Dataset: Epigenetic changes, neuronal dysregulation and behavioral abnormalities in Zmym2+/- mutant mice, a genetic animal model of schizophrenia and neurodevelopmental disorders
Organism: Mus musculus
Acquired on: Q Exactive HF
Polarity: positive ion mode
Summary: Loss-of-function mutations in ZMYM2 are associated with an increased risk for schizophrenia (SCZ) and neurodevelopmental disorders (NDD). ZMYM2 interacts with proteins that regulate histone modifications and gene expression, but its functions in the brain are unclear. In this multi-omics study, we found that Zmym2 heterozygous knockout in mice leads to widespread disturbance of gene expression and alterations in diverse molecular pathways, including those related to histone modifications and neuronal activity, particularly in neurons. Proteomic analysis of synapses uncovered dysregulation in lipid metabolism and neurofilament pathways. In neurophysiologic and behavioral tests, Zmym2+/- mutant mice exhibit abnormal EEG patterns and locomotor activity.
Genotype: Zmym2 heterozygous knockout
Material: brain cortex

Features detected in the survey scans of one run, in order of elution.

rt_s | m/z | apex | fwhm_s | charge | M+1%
121 | 375.321 | 1.2e6 | 2 | 1 | 23
121 | 667.598 | 6.6e5 | 2 | 1 | 44
121 | 715.583 | 6.4e5 | 2 | 1 | 47
121 | 137.096 | 5.7e5 | 3 | - | -
121 | 312.253 | 5.6e5 | 2 | 1 | 21
121 | 158.154 | 5.1e5 | 2 | - | -
121 | 659.520 | 3.9e5 | 2 | - | -
121 | 79.054 | 2.4e5 | 3 | - | -
121 | 347.290 | 2.3e5 | 2 | - | -
121 | 171.102 | 1.1e6 | 2 | 1 | 7
121 | 384.311 | 7.6e5 | 3 | 1 | 27
121 | 119.086 | 5.3e5 | 3 | - | -
121 | 376.233 | 4.6e5 | 2 | - | -
121 | 732.598 | 3.5e5 | 3 | 1 | 50
121 | 127.112 | 3.1e5 | 3 | - | -
121 | 280.227 | 2.8e5 | 2 | - | -
121 | 734.615 | 2.8e5 | 3 | 1 | 60
121 | 117.070 | 2.7e5 | 3 | - | -
121 | 774.608 | 2.5e6 | 3 | 1 | 49
121 | 368.316 | 1.9e6 | 8 | 1 | 26
121 | 366.300 | 1.6e6 | 3 | 1 | 23
121 | 266.211 | 1.5e6 | 2 | 1 | 15
121 | 212.165 | 1.4e6 | 6 | - | -
121 | 348.289 | 9.3e5 | 2 | 1 | 31
121 | 772.593 | 3.3e5 | 3 | 1 | 56
121 | 173.117 | 3.0e5 | 3 | - | -
121 | 388.342 | 2.3e5 | 3 | - | -
121 | 313.274 | 3.4e6 | 3 | 1 | 18
121 | 370.331 | 2.0e6 | 2 | 1 | 25
121 | 326.305 | 1.7e6 | 3 | 1 | 21
121 | 350.305 | 1.3e6 | 3 | 1 | 25
121 | 324.289 | 1.2e6 | 2 | 1 | 27
121 | 311.258 | 6.2e5 | 3 | 1 | 25
121 | 341.305 | 5.0e5 | 3 | - | -
121 | 386.326 | 4.7e5 | 3 | - | -
121 | 278.248 | 3.9e5 | 3 | - | -
121 | 276.144 | 3.7e5 | 2 | - | -
121 | 356.352 | 3.7e5 | 2 | - | -
121 | 319.299 | 3.3e5 | 2 | - | -
121 | 539.442 | 3.0e5 | 2 | - | -
121 | 422.384 | 2.7e5 | 3 | - | -
121 | 382.295 | 2.6e5 | 3 | - | -
121 | 292.227 | 2.4e5 | 2 | - | -
122 | 483.416 | 3.5e6 | 2 | 1 | 30
122 | 256.227 | 3.1e6 | 2 | 1 | 17
122 | 211.169 | 2.8e6 | 3 | 1 | 16
122 | 240.196 | 2.2e6 | 2 | 1 | 15
122 | 439.389 | 1.0e6 | 2 | 1 | 35
122 | 298.274 | 9.3e5 | 2 | 1 | 23
122 | 469.400 | 8.1e5 | 2 | 1 | 28
122 | 372.347 | 7.7e5 | 2 | 1 | 24
122 | 186.149 | 7.4e5 | 3 | - | -
122 | 455.384 | 6.0e5 | 2 | 1 | 30
122 | 308.295 | 5.4e5 | 2 | - | -
122 | 294.243 | 5.1e5 | 2 | 1 | 29
122 | 268.227 | 4.4e5 | 2 | - | -
122 | 256.191 | 3.9e5 | 2 | - | -
122 | 233.175 | 3.9e5 | 2 | - | -
122 | 577.519 | 3.6e5 | 3 | - | -
122 | 276.232 | 2.8e5 | 2 | - | -
122 | 302.269 | 2.8e5 | 2 | - | -
122 | 551.504 | 2.6e5 | 2 | - | -
122 | 167.143 | 2.5e5 | 3 | - | -
122 | 270.243 | 2.5e5 | 1 | - | -
122 | 437.374 | 3.4e6 | 2 | - | -
122 | 212.165 | 2.8e6 | 2 | 1 | 13
122 | 193.159 | 2.7e6 | 3 | - | -
122 | 380.337 | 2.1e6 | 2 | 1 | 22
122 | 230.175 | 2.0e6 | 3 | 1 | 11
122 | 438.378 | 1.8e6 | 2 | 1 | 16
122 | 175.148 | 1.6e6 | 2 | - | -
122 | 339.289 | 1.5e6 | 4 | 1 | 25
122 | 272.222 | 1.5e6 | 3 | 1 | 17
122 | 748.593 | 1.2e6 | 2 | 1 | 39
122 | 394.352 | 1.1e6 | 3 | 1 | 19
122 | 288.253 | 1.0e6 | 3 | 1 | 18
122 | 453.369 | 1.0e6 | 2 | 1 | 28
122 | 184.170 | 9.9e5 | 2 | - | -
122 | 746.578 | 9.3e5 | 2 | 1 | 40
122 | 243.207 | 9.0e5 | 2 | 1 | 14
122 | 411.394 | 8.6e5 | 2 | 1 | 24
122 | 296.258 | 8.5e5 | 2 | 1 | 16
122 | 720.562 | 7.0e5 | 2 | 1 | 47
122 | 258.243 | 6.7e5 | 2 | 1 | 17
122 | 300.290 | 6.7e5 | 2 | 1 | 25
122 | 471.379 | 6.4e5 | 2 | 1 | 29
122 | 258.206 | 6.3e5 | 3 | - | -
122 | 423.358 | 6.1e5 | 3 | - | -
122 | 453.405 | 5.9e5 | 2 | 1 | 28
122 | 363.310 | 5.9e5 | 2 | - | -
122 | 239.212 | 5.5e5 | 2 | - | -
122 | 183.078 | 4.8e5 | 2 | - | -
122 | 409.342 | 4.6e5 | 3 | 1 | 24
122 | 726.588 | 4.5e5 | 2 | 1 | 48
122 | 372.289 | 4.2e5 | 2 | - | -
122 | 286.201 | 3.6e5 | 2 | - | -
122 | 381.310 | 3.6e5 | 2 | - | -
122 | 260.222 | 3.4e5 | 2 | - | -
122 | 397.306 | 3.3e5 | 3 | - | -
122 | 425.374 | 3.3e5 | 2 | - | -
